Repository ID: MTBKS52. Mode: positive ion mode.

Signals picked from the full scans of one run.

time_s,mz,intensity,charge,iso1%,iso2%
689,1037.402,1.7e1,-,-,-
690,985.464,7.8e1,-,-,-
690,471.214,6.1e1,-,-,-
690,1013.455,5.3e1,-,-,-
690,563.151,4.2e1,-,-,-
690,139.991,3.3e1,-,-,-
690,112.519,1.6e1,-,-,-
690,997.519,4.5e1,-,-,-
690,1067.372,2.9e1,-,-,-
691,300.966,1.8e1,-,-,-
691,288.616,3.2e1,-,-,-
692,287.618,3.9e1,-,-,-
692,540.716,1.7e1,-,-,-
692,412.181,6.2e1,-,-,-
692,113.969,3.5e1,-,-,-
693,111.523,3.4e1,-,-,-
693,546.755,2.6e1,-,-,-
693,130.969,1.7e1,-,-,-
694,633.151,5.2e1,1,34,-
694,632.143,3.8e1,-,-,-
694,574.205,2.3e1,-,-,-
694,115.971,1.6e1,-,-,-
694,635.155,6.8e1,1,45,-
694,405.244,3.5e1,-,-,-
694,638.159,1.7e1,-,-,-
695,601.212,4.6e1,-,-,-
695,286.106,3.5e1,-,-,-
695,516.285,2.2e1,-,-,-
695,407.164,1.5e1,-,-,-
695,602.226,2.6e1,-,-,-
695,523.239,2.1e1,-,-,-
696,569.199,6.8e1,1,42,78
696,471.196,4.2e1,-,-,-
696,423.248,4.1e1,-,-,-
696,544.732,3.2e1,-,-,-
696,534.300,2.8e1,-,-,-
696,112.521,1.8e1,-,-,-
696,515.290,5.8e1,-,-,-
696,243.206,5.5e1,-,-,-
697,568.189,7.6e1,-,-,-
697,511.212,5.5e1,-,-,-
697,431.170,3.3e1,-,-,-
697,279.225,2.7e1,-,-,-
697,617.190,2.4e1,-,-,-
697,801.373,2.1e1,-,-,-
697,263.217,2.1e1,-,-,-
697,158.002,1.7e1,-,-,-
697,542.738,2.9e1,-,-,-
697,329.256,1.9e1,-,-,-
698,128.951,2.3e1,-,-,-
699,313.257,3.3e1,-,-,-
699,130.968,1.7e1,-,-,-
700,620.236,5.0e1,-,-,-
701,650.171,5.4e1,-,-,-
701,651.160,6.1e1,-,-,-
701,653.177,5.2e1,-,-,-
702,557.084,2.4e1,-,-,-
702,678.313,1.9e1,-,-,-
703,655.171,2.4e1,-,-,-
703,184.985,2.4e1,-,-,-
703,140.994,1.7e1,-,-,-
704,115.968,2.4e1,-,-,-
704,111.522,2.8e1,-,-,-
705,261.214,1.8e1,-,-,-
707,353.139,1.8e1,-,-,-
707,974.400,1.4e1,-,-,-
707,1103.207,1.5e1,-,-,-
708,454.263,5.9e1,-,-,-
708,141.966,4.5e1,-,-,-
709,113.969,3.8e1,-,-,-
709,545.348,3.0e1,-,-,-
709,115.973,2.5e1,-,-,-
710,140.996,2.2e1,-,-,-
710,112.525,1.4e1,-,-,-
710,128.953,2.4e1,-,-,-
710,241.878,1.7e1,-,-,-
711,143.960,2.6e1,-,-,-
711,679.358,2.0e1,-,-,-
711,128.956,2.3e1,-,-,-
712,507.232,4.5e1,-,-,-
712,141.963,4.1e1,-,-,-
712,100.512,3.3e1,-,-,-
713,111.524,3.0e1,-,-,-
713,243.204,2.2e1,-,-,-
713,115.968,2.2e1,-,-,-
713,939.414,2.0e1,-,-,-
714,415.200,8.0e1,-,-,-
714,865.380,6.2e1,-,-,-
714,434.219,5.9e1,1,23,-
714,416.198,2.3e1,-,-,-
714,489.117,4.8e1,1,25,54
715,489.125,4.4e1,-,-,-
715,154.996,2.2e1,-,-,-
715,113.019,2.1e1,-,-,-
715,487.125,2.1e1,-,-,-
716,101.074,1.5e1,-,-,-
718,110.022,2.9e1,-,-,-
719,141.000,1.7e1,-,-,-
719,507.361,1.6e1,-,-,-
720,158.960,4.7e1,-,-,-
720,528.370,2.7e1,-,-,-
720,277.208,1.9e1,-,-,-
721,677.309,3.4e1,-,-,-
721,111.523,3.3e1,-,-,-
721,484.354,4.3e1,-,-,-
722,445.282,5.3e1,-,-,-
722,291.244,2.3e1,-,-,-
722,339.276,1.6e1,-,-,-
723,433.203,6.0e1,-,-,-
723,445.288,4.8e1,-,-,-
723,379.286,3.6e1,-,-,-
723,143.962,3.5e1,-,-,-
723,184.984,3.4e1,-,-,-
723,322.279,1.7e1,-,-,-
723,704.324,1.4e1,-,-,-
724,679.350,2.5e1,-,-,-
724,369.134,1.6e1,-,-,-
724,182.972,2.1e1,-,-,-
725,336.260,4.2e1,-,-,-
725,396.313,3.6e1,-,-,-
725,113.968,3.0e1,-,-,-
725,139.990,4.4e1,-,-,-
725,679.363,2.2e1,-,-,-
726,113.021,1.9e1,-,-,-
726,137.966,1.5e1,-,-,-
727,436.253,5.6e1,-,-,-
727,158.962,4.6e1,-,-,-
728,337.265,1.6e1,-,-,-
728,262.134,3.4e1,-,-,-
728,130.974,1.8e1,-,-,-
729,619.225,2.9e1,-,-,-
729,101.076,1.4e1,-,-,-
730,597.252,5.7e1,-,-,-
730,298.122,1.7e1,-,-,-
730,991.587,1.6e1,-,-,-
730,561.249,1.5e1,-,-,-
731,337.256,3.2e1,-,-,-
731,619.247,2.9e1,-,-,-
731,296.131,2.3e1,-,-,-
731,339.268,2.3e1,-,-,-
731,596.215,1.7e1,-,-,-
731,553.254,2.8e1,-,-,-
731,478.284,1.7e1,-,-,-
732,355.261,2.4e1,-,-,-
732,513.263,3.1e1,-,-,-
732,128.954,1.8e1,-,-,-
732,538.273,1.8e1,-,-,-
733,261.209,2.7e1,-,-,-
734,263.230,2.1e1,-,-,-
734,130.011,1.8e1,-,-,-
734,186.969,2.6e1,-,-,-
734,539.283,2.2e1,-,-,-
735,415.205,4.5e1,-,-,-
736,240.092,3.1e1,-,-,-
736,141.960,3.0e1,-,-,-
736,433.211,5.2e1,-,-,-
736,128.956,1.5e1,-,-,-
737,335.247,5.9e1,-,-,-
738,186.959,2.5e1,-,-,-
739,182.966,2.2e1,-,-,-
741,143.961,3.6e1,-,-,-
741,115.968,2.7e1,-,-,-
742,243.884,1.7e1,-,-,-
742,101.076,1.5e1,-,-,-
743,321.182,1.6e1,-,-,-
743,335.243,7.6e1,-,-,-
744,139.988,4.4e1,-,-,-
744,112.522,1.9e1,-,-,-
745,113.969,3.2e1,-,-,-
745,141.962,4.2e1,-,-,-
746,158.007,1.7e1,-,-,-
747,335.238,3.8e1,-,-,-
747,703.342,2.0e1,-,-,-
748,112.519,2.2e1,-,-,-
748,165.986,1.9e1,-,-,-
749,839.444,1.7e1,-,-,-
750,137.965,1.5e1,-,-,-
750,182.963,2.8e1,-,-,-
750,115.966,2.4e1,-,-,-
750,263.227,1.5e1,-,-,-
751,544.301,2.8e1,-,-,-
751,158.962,3.6e1,-,-,-
751,111.524,3.5e1,-,-,-
751,130.971,1.4e1,-,-,-
752,412.180,2.1e1,-,-,-
752,101.078,1.5e1,-,-,-
753,115.970,2.3e1,-,-,-
754,165.992,2.2e1,-,-,-
754,149.025,4.3e1,-,-,-
754,839.414,1.5e1,-,-,-
755,433.219,1.7e1,-,-,-
755,241.878,1.7e1,-,-,-
755,223.977,1.6e1,-,-,-
755,301.129,3.0e1,-,-,-
755,243.879,1.6e1,-,-,-
755,142.989,1.4e1,-,-,-
756,113.019,2.6e1,-,-,-
757,111.520,3.4e1,-,-,-
757,115.966,2.1e1,-,-,-
758,637.162,1.5e1,-,-,-
759,112.521,2.1e1,-,-,-
760,839.429,1.7e1,-,-,-
761,355.267,2.1e1,-,-,-
761,186.973,2.7e1,-,-,-
761,113.017,2.4e1,-,-,-
762,115.969,2.5e1,-,-,-
762,580.281,3.7e1,-,-,-
763,141.972,5.6e1,-,-,-
763,184.987,4.1e1,-,-,-
763,546.280,7.0e1,-,-,-
763,158.006,1.4e1,-,-,-
764,140.997,3.0e1,-,-,-
764,143.960,3.8e1,-,-,-
765,588.324,7.0e1,1,35,-
765,182.962,2.3e1,-,-,-
765,303.676,3.0e1,2,40,-
765,165.983,1.4e1,-,-,-
766,429.292,1.6e1,-,-,-
766,149.033,1.5e1,-,-,-
767,137.966,1.4e1,-,-,-
767,158.962,4.6e1,-,-,-
767,101.075,1.5e1,-,-,-
768,143.964,3.7e1,-,-,-
768,141.983,3.7e1,-,-,-
768,115.973,2.6e1,-,-,-
769,113.965,2.4e1,-,-,-
769,429.305,1.6e1,-,-,-
770,112.521,2.4e1,-,-,-
770,335.246,4.1e1,-,-,-
771,184.983,4.2e1,-,-,-
772,812.387,2.4e1,-,-,-
773,839.411,1.7e1,-,-,-
773,140.996,3.0e1,-,-,-
773,473.113,2.6e1,-,-,-
773,145.958,2.0e1,-,-,-
774,1018.459,1.9e1,-,-,-
774,566.177,1.8e1,-,-,-
774,562.161,1.5e1,-,-,-
774,223.982,1.4e1,-,-,-
774,567.159,2.8e1,-,-,-
774,562.183,2.1e1,-,-,-
775,473.233,6.4e1,1,43,-
775,604.171,1.9e1,-,-,-
775,473.240,5.8e1,1,47,-
775,158.965,3.4e1,-,-,-
775,563.170,2.9e1,-,-,-
775,812.397,2.6e1,-,-,-
775,469.091,1.4e1,-,-,-
776,491.249,8.0e1,1,37,-
776,565.165,5.9e1,-,-,-
776,1017.480,3.0e1,-,-,-
777,334.295,2.4e1,-,-,-
778,743.431,1.8e1,-,-,-
778,113.021,2.6e1,-,-,-
779,154.968,1.4e1,-,-,-
779,182.964,2.9e1,-,-,-
780,711.397,5.1e1,-,-,-
780,335.245,3.0e1,-,-,-
780,115.968,2.5e1,-,-,-
780,873.430,4.2e1,-,-,-
780,140.999,2.9e1,-,-,-
780,497.275,2.1e1,-,-,-
780,223.979,1.5e1,-,-,-
781,895.416,5.8e1,1,56,-
781,711.413,4.8e1,1,44,-
781,873.445,4.2e1,1,54,-
781,549.378,3.5e1,-,-,-
781,742.418,2.9e1,-,-,-
781,890.470,2.4e1,-,-,-
781,465.695,2.2e1,-,-,-
781,839.417,2.0e1,-,-,-
781,165.984,1.8e1,-,-,-
781,531.362,6.4e1,-,-,-
781,813.414,2.4e1,-,-,-
781,588.322,2.4e1,-,-,-
781,158.958,2.1e1,-,-,-
781,743.402,1.6e1,-,-,-
781,622.310,1.6e1,-,-,-
782,659.312,3.2e1,-,-,-
782,466.189,2.6e1,-,-,-
782,111.523,4.5e1,-,-,-
782,678.434,1.4e1,-,-,-
783,143.961,4.4e1,-,-,-
783,141.960,3.1e1,-,-,-
784,145.955,2.2e1,-,-,-
785,545.347,8.3e1,-,-,-
786,748.356,2.4e1,-,-,-
786,101.075,1.7e1,-,-,-
786,391.162,1.5e1,-,-,-
786,157.999,1.4e1,-,-,-
786,158.005,2.2e1,-,-,-
786,223.987,2.1e1,-,-,-
787,747.367,4.5e1,-,-,-
788,590.374,1.5e1,-,-,-
788,551.308,1.4e1,-,-,-
788,141.000,2.6e1,-,-,-
788,546.367,2.3e1,-,-,-
789,353.248,7.5e1,-,-,-
789,261.214,3.5e1,-,-,-
789,423.081,1.8e1,-,-,-
789,228.932,1.4e1,-,-,-
790,111.521,3.6e1,-,-,-
790,463.172,2.3e1,-,-,-
790,269.167,2.2e1,-,-,-
790,154.973,1.6e1,-,-,-
790,492.141,4.5e1,-,-,-
790,891.390,3.6e1,-,-,-
790,264.227,2.8e1,-,-,-
790,839.407,1.8e1,-,-,-
791,458.204,5.0e1,-,-,-
791,925.345,3.7e1,-,-,-
791,141.984,2.8e1,-,-,-
791,923.336,2.5e1,-,-,-
791,593.047,2.1e1,-,-,-
791,223.984,1.7e1,-,-,-
792,335.244,3.8e1,-,-,-
792,922.326,2.1e1,-,-,-
792,115.967,1.9e1,-,-,-
792,155.009,2.3e1,-,-,-
792,395.045,2.2e1,-,-,-
792,409.067,2.2e1,-,-,-
792,173.021,2.1e1,-,-,-
792,502.336,1.8e1,-,-,-
793,463.176,2.3e1,-,-,-
793,927.318,1.9e1,-,-,-
793,493.136,6.4e1,-,-,-
793,182.963,2.6e1,-,-,-
793,101.078,1.9e1,-,-,-
794,395.054,2.6e1,-,-,-
795,269.162,2.1e1,-,-,-
797,143.963,4.4e1,-,-,-
798,158.962,2.5e1,-,-,-
798,139.990,6.7e1,-,-,-
798,241.881,1.5e1,-,-,-
799,184.985,5.7e1,-,-,-
800,113.019,2.9e1,-,-,-
801,223.987,2.0e1,-,-,-
801,165.990,1.8e1,-,-,-
801,110.023,2.0e1,-,-,-
801,100.017,1.5e1,-,-,-
802,436.230,1.4e1,-,-,-
802,409.063,1.4e1,-,-,-
803,457.210,6.1e1,-,-,-
803,113.967,2.1e1,-,-,-
803,140.995,3.3e1,-,-,-
803,335.239,1.8e1,-,-,-
803,101.074,1.5e1,-,-,-
805,639.084,2.1e1,-,-,-
805,336.308,5.2e1,-,-,-
805,223.981,1.8e1,-,-,-
806,143.960,2.9e1,-,-,-
806,779.383,2.4e1,-,-,-
806,544.150,1.5e1,-,-,-
806,270.588,3.0e1,-,-,-
806,579.156,2.5e1,-,-,-
806,839.422,1.6e1,-,-,-
807,304.958,6.6e1,-,-,-
807,562.281,1.8e1,-,-,-
808,781.258,3.7e1,-,-,-
808,291.594,3.7e1,-,-,-
808,709.138,3.3e1,-,-,-
808,473.245,2.9e1,-,-,-
808,1469.642,1.7e1,-,-,-
808,145.952,1.4e1,-,-,-
808,271.085,6.0e1,-,-,-
808,528.287,5.5e1,-,-,-
808,1018.345,3.3e1,-,-,-
808,512.682,3.2e1,2,71,-
808,101.077,2.2e1,-,-,-
809,713.150,5.4e1,1,42,-
809,510.206,3.4e1,-,-,-
809,949.461,2.2e1,-,-,-
809,1505.573,6.7e1,-,-,-
809,473.232,3.8e1,-,-,-
809,639.067,3.2e1,-,-,-
809,781.749,2.2e1,-,-,-
809,111.120,1.6e1,-,-,-
809,247.047,1.6e1,-,-,-
809,1124.302,1.5e1,-,-,-
810,512.194,7.7e1,2,51,-
810,1503.577,7.5e1,-,-,-
810,511.691,6.6e1,-,-,-
810,536.149,5.3e1,-,-,-
810,580.168,3.5e1,-,-,-
810,521.190,2.4e1,-,-,-
810,1122.302,1.5e1,-,-,-
810,537.152,7.0e1,1,57,-
810,578.158,6.3e1,-,-,-
810,291.598,4.8e1,-,-,-
810,270.585,4.6e1,-,-,-
810,507.222,4.6e1,-,-,-
810,780.740,2.5e1,-,-,-
810,847.440,1.6e1,-,-,-
810,540.652,1.6e1,-,-,-
811,528.299,5.9e1,-,-,-
811,514.281,3.5e1,-,-,-
811,539.646,2.3e1,-,-,-
811,1469.679,1.7e1,-,-,-
811,449.217,4.6e1,-,-,-
811,269.086,2.0e1,-,-,-
